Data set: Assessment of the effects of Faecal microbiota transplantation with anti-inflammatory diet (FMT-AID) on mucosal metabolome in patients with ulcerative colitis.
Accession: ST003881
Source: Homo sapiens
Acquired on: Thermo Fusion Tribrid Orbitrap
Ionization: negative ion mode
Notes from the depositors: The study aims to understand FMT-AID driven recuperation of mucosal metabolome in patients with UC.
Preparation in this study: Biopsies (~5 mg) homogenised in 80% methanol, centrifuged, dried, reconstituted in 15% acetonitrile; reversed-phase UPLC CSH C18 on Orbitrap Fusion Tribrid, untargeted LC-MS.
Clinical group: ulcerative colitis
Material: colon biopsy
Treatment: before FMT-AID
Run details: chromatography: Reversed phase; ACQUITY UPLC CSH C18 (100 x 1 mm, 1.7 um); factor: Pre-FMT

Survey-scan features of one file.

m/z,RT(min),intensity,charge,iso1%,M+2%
231.8714,5.08,8.4e3,-,-,-
330.1672,5.08,7.9e3,-,-,-
285.9087,5.11,1.1e5,-,-,-
314.1360,5.11,2.3e4,-,-,-
154.0509,5.11,1.6e4,-,-,-
466.2309,5.11,1.5e4,-,-,-
562.2270,5.11,1.2e4,-,-,-
101.9407,5.11,1.1e4,-,-,-
246.9681,5.11,1.0e4,-,-,-
237.9304,5.11,9.9e3,-,-,-
359.8711,5.11,8.4e3,-,-,-
465.0855,5.11,8.1e3,-,-,-
322.1410,5.14,2.5e4,-,-,-
318.1131,5.14,1.9e4,-,-,-
451.2079,5.14,1.7e4,-,-,-
99.0450,5.14,1.5e4,-,-,-
300.9024,5.14,8.0e3,-,-,-
401.2044,5.14,7.8e3,-,-,-
218.9634,5.14,6.6e3,-,-,-
251.1038,5.17,1.1e5,1,14,-
483.2187,5.17,7.3e4,-,-,-
288.1567,5.17,6.7e4,1,14,-
588.1101,5.17,4.6e4,-,-,-
189.0768,5.17,2.6e4,-,-,-
225.8974,5.17,2.3e4,-,-,-
332.1250,5.17,1.8e4,-,-,-
319.0913,5.17,1.5e4,-,-,-
261.8511,5.17,1.3e4,-,-,-
199.0248,5.17,1.2e4,-,-,-
458.0874,5.17,1.1e4,-,-,-
385.8739,5.17,9.7e3,-,-,-
277.8770,5.17,6.1e3,-,-,-
240.9029,5.17,6.0e3,-,-,-
583.2737,5.20,6.6e4,1,21,-
373.1731,5.20,2.7e4,-,-,-
392.1577,5.20,2.2e4,-,-,-
449.1792,5.20,1.7e4,-,-,-
278.1148,5.20,1.4e4,-,-,-
645.2853,5.20,1.3e4,-,-,-
132.8677,5.20,8.3e3,-,-,-
443.8656,5.20,7.9e3,-,-,-
343.9952,5.20,7.7e3,-,-,-
508.8766,5.20,7.5e3,-,-,-
239.9031,5.23,1.0e5,-,-,-
149.0277,5.23,5.6e4,-,-,-
176.0386,5.23,4.9e4,-,-,-
296.1254,5.23,2.3e4,-,-,-
506.2006,5.23,1.3e4,-,-,-
341.1832,5.23,9.1e3,-,-,-
327.8593,5.23,7.0e3,-,-,-
238.9318,5.23,6.9e3,-,-,-
162.0488,5.23,6.7e3,-,-,-
335.8911,5.26,6.1e4,-,-,-
364.1532,5.26,5.5e4,-,-,-
482.2162,5.26,4.3e4,-,-,-
335.1363,5.26,3.4e4,-,-,-
315.1676,5.26,1.3e4,-,-,-
384.9355,5.26,1.1e4,-,-,-
320.8865,5.26,9.8e3,-,-,-
308.1254,5.26,8.9e3,-,-,-
183.0662,5.26,8.0e3,-,-,-
514.8936,5.26,7.7e3,-,-,-
174.9605,5.26,7.6e3,-,-,-
185.0431,5.29,8.4e4,-,-,-
202.0333,5.29,3.8e4,-,-,-
345.1781,5.29,3.3e4,-,-,-
316.1516,5.29,3.2e4,-,-,-
458.2259,5.29,2.0e4,-,-,-
247.0137,5.29,2.0e4,-,-,-
450.0884,5.29,2.0e4,-,-,-
403.1838,5.29,1.5e4,-,-,-
199.9783,5.29,1.3e4,-,-,-
138.9801,5.29,1.3e4,-,-,-
112.9877,5.29,1.1e4,-,-,-
286.9700,5.29,1.0e4,-,-,-
589.1137,5.29,1.0e4,-,-,-
71.0500,5.29,9.0e3,-,-,-
171.9469,5.29,8.8e3,-,-,-
228.9967,5.29,8.4e3,-,-,-
332.1289,5.29,8.1e3,-,-,-
137.0355,5.29,7.6e3,-,-,-
410.0472,5.29,6.6e3,-,-,-
221.0932,5.32,5.3e4,-,-,-
346.1622,5.32,4.6e4,-,-,-
245.1144,5.32,2.2e4,-,-,-
328.1517,5.32,1.7e4,-,-,-
356.1463,5.32,1.4e4,-,-,-
175.0612,5.32,1.1e4,-,-,-
143.9353,5.32,1.0e4,-,-,-
144.0665,5.35,5.9e4,-,-,-
612.3480,5.35,2.5e4,-,-,-
167.0329,5.35,1.8e4,-,-,-
118.9326,5.35,1.4e4,-,-,-
470.6690,5.35,1.2e4,-,-,-
359.1937,5.35,8.6e3,-,-,-
628.0703,5.38,8.3e4,1,23,-
407.0451,5.38,3.6e4,-,-,-
351.0135,5.38,3.2e4,-,-,-
461.9981,5.38,2.7e4,-,-,-
261.0413,5.38,2.6e4,-,-,-
112.9990,5.38,2.1e4,-,-,-
495.2575,5.38,1.8e4,-,-,-
229.1559,5.38,1.6e4,-,-,-
324.1931,5.38,1.4e4,-,-,-
610.0598,5.38,1.3e4,-,-,-
338.1359,5.38,1.3e4,-,-,-
355.1989,5.38,1.2e4,-,-,-
537.0027,5.38,1.2e4,-,-,-
329.1833,5.38,1.1e4,-,-,-
136.8916,5.38,1.1e4,-,-,-
390.1706,5.38,8.9e3,-,-,-
305.0280,5.38,8.4e3,-,-,-
298.1410,5.41,7.0e4,-,-,-
394.0106,5.41,6.7e4,-,-,-
348.0052,5.41,5.6e4,-,-,-
401.0281,5.41,5.1e4,-,-,-
235.1089,5.41,4.2e4,-,-,-
393.1781,5.41,3.3e4,-,-,-
469.0155,5.41,2.5e4,-,-,-
443.9932,5.41,2.4e4,-,-,-
387.1888,5.41,2.3e4,-,-,-
511.9809,5.41,1.4e4,-,-,-
314.1724,5.41,1.3e4,-,-,-
126.0559,5.41,7.6e3,-,-,-
267.0724,5.41,6.8e3,-,-,-
583.3605,5.44,4.1e4,-,-,-
456.2103,5.44,1.6e4,-,-,-
160.0436,5.44,1.6e4,-,-,-
559.2735,5.44,9.8e3,-,-,-
678.3471,5.44,9.5e3,-,-,-
186.0560,5.47,5.9e4,-,-,-
464.2152,5.47,5.1e4,-,-,-
245.1297,5.47,4.3e4,-,-,-
291.1352,5.47,2.4e4,-,-,-
277.0654,5.47,2.3e4,-,-,-
297.1557,5.47,1.9e4,-,-,-
278.1148,5.47,1.6e4,-,-,-
265.1196,5.47,1.5e4,-,-,-
295.1277,5.50,4.0e4,-,-,-
272.1618,5.50,3.4e4,-,-,-
357.0830,5.50,2.5e4,-,-,-
150.9827,5.50,8.9e3,-,-,-
240.9942,5.53,9.5e4,-,-,-
400.1979,5.53,9.3e4,1,21,-
227.1038,5.53,8.2e4,-,-,-
331.0608,5.53,5.8e4,-,-,-
195.0525,5.53,5.4e4,-,-,-
732.2886,5.53,5.2e4,-,-,-
259.0759,5.53,4.1e4,-,-,-
541.2995,5.53,3.7e4,-,-,-
513.3408,5.53,3.3e4,1,29,-
393.1418,5.53,2.4e4,-,-,-
381.2146,5.53,2.3e4,-,-,-
394.0565,5.53,2.2e4,-,-,-
328.1880,5.53,2.1e4,-,-,-
257.9845,5.53,2.1e4,-,-,-
513.2682,5.53,1.6e4,-,-,-
405.1782,5.53,1.6e4,-,-,-
89.0256,5.53,1.5e4,-,-,-
330.2037,5.53,1.2e4,-,-,-
363.1151,5.53,8.2e3,-,-,-
135.9019,5.53,7.0e3,-,-,-
349.9068,5.53,6.9e3,-,-,-
544.2263,5.55,1.0e5,1,23,-
293.1145,5.55,3.6e4,-,-,-
302.1359,5.55,2.8e4,-,-,-
416.2153,5.55,2.4e4,-,-,-
272.9674,5.55,1.4e4,-,-,-
667.0925,5.55,1.3e4,-,-,-
650.0523,5.55,1.3e4,-,-,-
248.9001,5.55,8.3e3,-,-,-
576.2316,5.55,7.4e3,-,-,-
412.2203,5.55,6.9e3,-,-,-
238.9969,5.55,6.0e3,-,-,-
249.0382,5.58,5.5e4,-,-,-
219.0511,5.58,4.9e4,-,-,-
295.1400,5.58,3.5e4,-,-,-
279.0988,5.58,3.3e4,-,-,-
304.5262,5.58,3.2e4,2,22,-
330.1673,5.58,3.2e4,-,-,-
806.3917,5.58,2.7e4,-,-,-
127.0399,5.58,2.3e4,-,-,-
145.9235,5.58,1.9e4,-,-,-
208.0616,5.58,1.8e4,-,-,-
319.0971,5.58,1.5e4,-,-,-
219.0875,5.58,1.5e4,-,-,-
372.1890,5.58,1.4e4,-,-,-
374.1572,5.58,1.0e4,-,-,-
357.0982,5.58,1.0e4,-,-,-
326.9037,5.58,9.3e3,-,-,-
252.9035,5.58,8.6e3,-,-,-
203.0866,5.58,6.9e3,-,-,-
302.1723,5.61,5.8e4,-,-,-
91.0131,5.61,4.5e4,-,-,-
353.8962,5.61,2.3e4,-,-,-
429.2106,5.61,1.8e4,-,-,-
399.1888,5.61,1.5e4,-,-,-
442.2309,5.61,9.1e3,-,-,-
312.1931,5.61,7.5e3,-,-,-
438.5762,5.61,6.5e3,-,-,-
188.0928,5.61,6.2e3,-,-,-
393.1234,5.64,3.6e4,-,-,-
90.9935,5.64,3.1e4,-,-,-
516.2427,5.64,1.5e4,-,-,-
366.1309,5.64,1.5e4,-,-,-
388.1727,5.64,1.3e4,-,-,-
208.9345,5.64,8.4e3,-,-,-
121.9439,5.64,6.5e3,-,-,-
258.0419,5.67,3.8e4,-,-,-
289.8856,5.67,1.6e4,-,-,-
275.0321,5.67,1.6e4,-,-,-
445.0825,5.67,1.3e4,-,-,-
112.9875,5.67,1.1e4,-,-,-
437.8486,5.67,9.2e3,-,-,-
169.0869,5.67,7.4e3,-,-,-
229.1558,5.70,9.7e4,1,11,-
291.0988,5.70,4.5e4,-,-,-
192.0302,5.70,2.0e4,-,-,-
428.2881,5.70,1.8e4,-,-,-
261.0917,5.70,1.8e4,-,-,-
359.1937,5.70,1.4e4,-,-,-
187.0612,5.70,1.4e4,-,-,-
393.1780,5.70,1.0e4,-,-,-
156.8947,5.70,8.3e3,-,-,-
309.8566,5.70,6.1e3,-,-,-
161.0818,5.73,8.5e4,-,-,-
314.1723,5.73,3.1e4,-,-,-
322.1410,5.73,2.1e4,-,-,-
708.3946,5.73,1.8e4,-,-,-
360.1778,5.73,1.6e4,-,-,-
222.0773,5.73,1.5e4,-,-,-
431.1787,5.73,1.1e4,-,-,-
297.1434,5.73,1.1e4,-,-,-
286.9084,5.73,8.3e3,-,-,-
201.0769,5.73,8.1e3,-,-,-
176.0353,5.73,8.0e3,-,-,-
443.8655,5.73,6.8e3,-,-,-
356.8307,5.73,6.7e3,-,-,-
259.1301,5.76,8.3e4,-,-,-
179.0575,5.76,6.4e4,-,-,-
292.1305,5.76,5.6e4,1,17,-
146.9232,5.76,3.5e4,-,-,-
284.1618,5.76,2.9e4,-,-,-
460.1075,5.76,1.8e4,-,-,-
188.0353,5.76,1.2e4,-,-,-
208.0544,5.76,1.1e4,-,-,-
421.8836,5.76,9.3e3,-,-,-
208.9346,5.76,8.7e3,-,-,-
199.0013,5.76,7.8e3,-,-,-
349.1519,5.76,7.4e3,-,-,-
148.9389,5.76,7.1e3,-,-,-
283.9134,5.76,6.6e3,-,-,-
158.0822,5.79,1.0e5,1,6,-
253.0467,5.79,6.1e4,-,-,-
303.9137,5.79,3.7e4,-,-,-
582.1912,5.79,3.0e4,-,-,-
366.2148,5.79,2.7e4,-,-,-
220.0616,5.79,2.4e4,-,-,-
561.2680,5.79,1.1e4,-,-,-
139.0035,5.79,1.1e4,-,-,-
324.0372,5.79,8.8e3,-,-,-
403.8787,5.79,7.8e3,-,-,-
204.0302,5.82,8.4e4,-,-,-
160.0403,5.82,7.8e4,-,-,-
91.0130,5.82,4.9e4,-,-,-
222.9848,5.82,1.8e4,-,-,-
206.0459,5.82,1.7e4,-,-,-
325.8623,5.82,1.7e4,-,-,-
357.2509,5.82,1.4e4,-,-,-
141.0556,5.82,1.2e4,-,-,-
379.0505,5.82,1.2e4,-,-,-
359.8712,5.82,1.0e4,-,-,-
116.9310,5.82,1.0e4,-,-,-
116.9422,5.82,8.1e3,-,-,-
380.1465,5.85,3.6e4,-,-,-
584.3782,5.85,3.4e4,-,-,-
229.8743,5.85,1.7e4,-,-,-
170.0458,5.85,1.6e4,-,-,-
577.2632,5.85,1.3e4,-,-,-
174.9514,5.85,1.2e4,-,-,-
194.9898,5.85,9.9e3,-,-,-
85.0293,5.85,8.9e3,-,-,-
412.2203,5.85,8.7e3,-,-,-
240.9030,5.85,7.8e3,-,-,-
433.8716,5.85,7.2e3,-,-,-
284.9913,5.85,6.2e3,-,-,-
350.1359,5.88,9.2e4,1,18,-
684.3037,5.88,8.4e4,1,38,-
371.9012,5.88,2.3e4,-,-,-
373.2094,5.88,2.2e4,-,-,-
403.2200,5.88,1.7e4,-,-,-
279.0988,5.88,1.6e4,-,-,-
328.1881,5.88,1.3e4,-,-,-
394.1252,5.88,7.3e3,-,-,-
625.3841,5.91,6.5e4,1,39,30
652.4030,5.91,6.1e4,1,33,-
146.9611,5.91,4.3e4,-,-,-
357.2145,5.91,3.6e4,-,-,-
681.2855,5.91,3.1e4,1,32,-
484.2028,5.91,2.0e4,-,-,-
458.2258,5.91,1.6e4,-,-,-
169.0506,5.91,1.0e4,-,-,-
515.2838,5.94,5.0e4,1,27,-
342.1673,5.94,2.3e4,-,-,-
298.1774,5.94,1.9e4,-,-,-
703.4004,5.94,1.9e4,-,-,-
337.0931,5.94,1.7e4,-,-,-
274.1199,5.94,8.8e3,-,-,-
349.9068,5.94,8.6e3,-,-,-
315.0853,5.94,8.1e3,-,-,-
401.2044,5.94,8.0e3,-,-,-
341.1832,5.94,8.0e3,-,-,-
159.1026,5.94,8.0e3,-,-,-
203.0866,5.94,5.9e3,-,-,-
204.9667,5.94,5.4e3,-,-,-
93.0344,5.97,8.4e4,-,-,-
91.0125,5.97,3.5e4,-,-,-
648.3002,5.97,2.7e4,-,-,-
324.1931,5.97,1.8e4,-,-,-
575.3051,5.97,1.6e4,-,-,-
174.9605,5.97,8.7e3,-,-,-
138.0559,6.00,7.4e4,-,-,-
281.1120,6.00,5.4e4,-,-,-
123.0086,6.00,4.8e4,-,-,-
182.0458,6.00,3.0e4,-,-,-
328.1517,6.00,2.0e4,-,-,-
402.1786,6.00,1.8e4,-,-,-
112.9876,6.00,1.1e4,-,-,-
127.0763,6.00,9.1e3,-,-,-
116.9308,6.00,8.5e3,-,-,-
156.0301,6.00,7.8e3,-,-,-
202.0180,6.03,6.1e4,-,-,-
527.2128,6.03,1.6e4,-,-,-
125.0243,6.03,1.4e4,-,-,-
336.1204,6.03,1.3e4,-,-,-
355.1989,6.03,1.2e4,-,-,-
371.1938,6.03,1.0e4,-,-,-
472.2416,6.03,9.2e3,-,-,-
181.9917,6.03,8.9e3,-,-,-
145.9416,6.03,7.7e3,-,-,-
415.2198,6.03,6.7e3,-,-,-
215.0826,6.06,9.2e4,-,-,-
90.9940,6.06,4.9e4,-,-,-
276.0879,6.06,3.0e4,-,-,-
660.2751,6.06,2.9e4,-,-,-
735.3326,6.06,2.3e4,-,-,-
283.0703,6.06,2.2e4,-,-,-
174.0020,6.06,2.2e4,-,-,-
382.1146,6.06,1.2e4,-,-,-
189.0768,6.06,9.5e3,-,-,-
127.0035,6.06,8.7e3,-,-,-
428.2881,6.06,7.8e3,-,-,-
174.9306,6.06,6.6e3,-,-,-
316.0325,6.06,6.1e3,-,-,-
256.9553,6.09,4.2e4,-,-,-
529.2629,6.09,3.3e4,-,-,-
356.1830,6.09,2.7e4,-,-,-
124.0402,6.09,2.2e4,-,-,-
359.1938,6.09,1.4e4,-,-,-
136.0403,6.09,1.3e4,-,-,-
446.0722,6.09,8.8e3,-,-,-
385.2094,6.09,8.0e3,-,-,-
327.8593,6.09,6.9e3,-,-,-
394.1622,6.12,2.0e4,-,-,-
375.8781,6.12,1.5e4,-,-,-
421.1731,6.12,1.3e4,-,-,-
508.8766,6.12,1.2e4,-,-,-
150.9827,6.12,1.1e4,-,-,-
155.0349,6.12,1.1e4,-,-,-
310.9371,6.12,1.0e4,-,-,-
238.9318,6.12,9.5e3,-,-,-
139.0399,6.12,9.3e3,-,-,-
267.0724,6.12,8.7e3,-,-,-
563.1035,6.12,7.8e3,-,-,-
134.8647,6.12,7.6e3,-,-,-
468.5605,6.12,7.2e3,-,-,-
576.8641,6.12,6.7e3,-,-,-
178.9490,6.15,2.6e4,-,-,-
232.9148,6.15,1.5e4,-,-,-
132.8677,6.15,1.2e4,-,-,-
196.0615,6.15,8.8e3,-,-,-
223.0461,6.15,7.6e3,-,-,-
173.1183,6.15,7.3e3,-,-,-
172.9579,6.15,7.0e3,-,-,-
244.9718,6.15,6.2e3,-,-,-
91.0990,6.15,6.0e3,-,-,-
249.0381,6.18,4.9e4,-,-,-
135.0450,6.18,3.6e4,-,-,-
119.9468,6.18,1.7e4,-,-,-
126.0308,6.18,1.6e4,-,-,-
426.5611,6.18,8.9e3,-,-,-
746.2853,6.18,8.7e3,-,-,-
162.0488,6.18,8.6e3,-,-,-
208.9346,6.18,8.0e3,-,-,-
84.9905,6.18,6.5e3,-,-,-
299.9243,6.18,6.3e3,-,-,-
348.1567,6.18,5.8e3,-,-,-
217.1082,6.18,5.8e3,-,-,-
428.2153,6.21,3.1e4,-,-,-
218.9824,6.21,1.9e4,-,-,-
